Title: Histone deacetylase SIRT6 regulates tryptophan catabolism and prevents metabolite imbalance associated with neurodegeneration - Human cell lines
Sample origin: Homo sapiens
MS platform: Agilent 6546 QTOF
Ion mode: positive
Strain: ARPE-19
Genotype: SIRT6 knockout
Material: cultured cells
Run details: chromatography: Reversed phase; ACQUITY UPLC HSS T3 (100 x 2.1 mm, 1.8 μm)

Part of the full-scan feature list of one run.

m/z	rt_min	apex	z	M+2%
348.081	2.68	2.8e4	-	-
176.128	2.68	2.4e4	-	-
212.091	2.68	2.4e4	-	-
137.071	2.68	2.3e4	-	-
241.058	2.68	2.0e4	-	-
312.095	2.68	1.8e4	-	-
233.113	2.68	1.7e4	-	-
200.859	2.68	1.6e4	-	-
82.945	2.70	1.1e5	-	-
282.119	2.70	8.4e4	-	-
201.073	2.70	7.8e4	-	-
144.065	2.70	6.3e4	-	-
166.047	2.70	5.3e4	-	-
196.865	2.70	4.8e4	-	-
296.121	2.70	4.5e4	-	-
269.112	2.70	4.2e4	-	-
256.820	2.70	4.1e4	-	-
505.973	2.70	3.4e4	-	-
148.935	2.70	2.3e4	-	-
156.138	2.70	2.1e4	-	-
247.101	2.70	2.0e4	-	-
640.854	2.70	1.7e4	-	-
326.145	2.72	8.8e4	1	-
198.862	2.72	5.0e4	-	-
263.095	2.72	4.3e4	-	-
254.823	2.72	3.0e4	-	-
206.893	2.72	2.1e4	-	-
298.114	2.75	8.0e4	1	-
144.047	2.75	4.8e4	-	-
320.095	2.75	2.9e4	-	-
114.060	2.75	2.0e4	-	-
351.184	2.75	1.7e4	-	-
265.111	2.75	1.7e4	-	-
226.068	2.77	2.5e4	-	-
352.110	2.79	2.6e4	-	-
653.888	2.79	1.9e4	-	-
204.086	2.79	1.8e4	-	-
169.047	2.81	3.4e4	-	-
240.084	2.83	1.1e5	-	-
332.121	2.83	4.1e4	1	-
